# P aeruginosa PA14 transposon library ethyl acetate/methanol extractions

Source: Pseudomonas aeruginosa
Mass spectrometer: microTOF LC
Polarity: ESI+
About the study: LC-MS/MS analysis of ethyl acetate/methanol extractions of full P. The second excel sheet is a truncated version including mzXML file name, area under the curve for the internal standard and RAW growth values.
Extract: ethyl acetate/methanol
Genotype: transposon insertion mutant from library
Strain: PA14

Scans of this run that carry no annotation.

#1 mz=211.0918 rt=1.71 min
168.069  100%
183.085  26%
197.070  26%
196.064  24%
169.069  18%
184.087  10%
114.090  10%
156.053  8%
154.076  7%
192.064  7%
111.074  6%
132.075  6%
84.969  6%
181.087  6%
198.082  5%
166.058  4%
144.063  4%

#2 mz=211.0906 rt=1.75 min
168.068  100%
196.064  41%
183.092  38%
197.067  11%
182.081  9%
193.074  8%
184.092  5%
140.052  3%
181.083  3%
141.034  3%
169.072  3%
194.081  3%
126.072  3%
198.070  3%
110.060  3%
118.050  3%
113.071  2%
70.071  2%
154.074  2%
185.068  2%
120.055  2%
120.979  2%

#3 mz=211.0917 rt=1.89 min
168.068  100%
183.094  34%
197.068  32%
196.062  32%
169.076  16%
181.073  10%
143.963  8%
166.108  8%
156.085  8%
80.049  7%
151.085  7%
179.065  7%
205.964  6%
86.101  6%
126.072  6%
167.065  6%
178.046  5%
154.077  5%
193.099  4%

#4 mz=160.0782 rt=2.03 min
160.076  100%
117.055  16%
105.045  5%
92.055  4%
143.077  4%
115.052  4%
156.037  4%
131.073  3%
133.080  3%

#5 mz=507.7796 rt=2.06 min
217.118  100%
314.171  55%
266.127  33%
474.205  28%
363.174  24%
191.080  21%
346.154  20%
181.096  20%
155.091  18%
70.067  18%
110.072  16%
218.120  14%
345.166  14%
473.227  13%
491.235  13%
209.089  12%
364.182  12%
237.119  11%
446.208  11%
475.225  10%
272.149  8%
199.110  8%

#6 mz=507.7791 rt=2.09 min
217.120  100%
314.171  69%
474.211  30%
363.178  20%
345.166  20%
346.149  18%
266.129  18%
237.115  15%
110.074  15%
328.183  13%
473.225  12%
218.121  12%
364.174  12%
183.150  11%
208.109  11%
235.118  10%
207.126  10%
70.068  10%
337.199  10%
166.058  10%
448.254  10%
155.091  9%

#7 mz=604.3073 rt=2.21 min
244.128  100%
261.122  96%
227.105  81%
169.132  74%
326.174  73%
136.075  56%
489.231  54%
233.126  49%
197.126  41%
360.197  41%
441.235  28%
116.067  26%
342.182  24%
245.127  21%
262.130  21%
234.132  19%
490.248  16%
314.176  14%
211.144  14%
327.179  13%
461.249  13%
229.135  13%

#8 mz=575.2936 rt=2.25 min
428.214  100%
217.132  92%
245.130  71%
331.164  67%
226.122  43%
120.083  25%
216.102  20%
342.180  19%
429.216  16%
234.116  12%
218.135  12%
323.162  11%
244.135  11%
246.133  11%
195.124  10%
305.156  10%
332.168  10%
314.143  9%
121.088  8%
350.212  8%
356.861  8%
251.145  8%

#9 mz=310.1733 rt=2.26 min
244.165  100%
217.133  77%
147.111  46%
300.170  26%
130.089  25%
120.084  20%
104.053  18%
84.075  14%
218.137  14%
226.158  13%
245.135  12%
209.127  11%
301.174  10%
181.138  10%
121.091  10%
129.099  9%
70.067  9%
158.018  9%
246.142  8%
152.077  7%
190.029  6%
203.111  6%

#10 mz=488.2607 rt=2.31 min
244.130  100%
341.181  63%
217.135  53%
120.083  49%
147.078  32%
245.125  27%
233.125  21%
261.119  14%
136.078  10%
218.137  9%
227.101  9%
342.183  9%
98.068  8%
208.110  6%
279.145  6%
352.144  6%
474.680  6%
124.118  6%
152.058  5%
259.113  5%
229.166  5%
84.084  5%

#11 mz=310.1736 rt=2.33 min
244.165  100%
217.135  54%
120.084  52%
147.116  47%
104.053  30%
245.136  25%
226.153  22%
70.067  21%
129.105  21%
130.088  19%
209.118  17%
301.181  10%
300.171  9%
144.078  8%
84.083  7%
150.068  7%
108.058  7%
181.099  7%
178.063  6%
151.093  6%
153.105  6%
139.999  5%

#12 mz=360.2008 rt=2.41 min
229.155  100%
104.049  25%
70.065  22%
201.119  20%
86.101  17%
217.134  15%
244.170  12%
170.074  11%
257.198  11%
251.141  10%
137.095  10%
314.162  10%
247.137  10%
188.057  9%
273.055  9%
225.105  9%
230.148  9%
212.036  8%
171.098  8%
185.111  8%
193.019  8%
315.146  8%
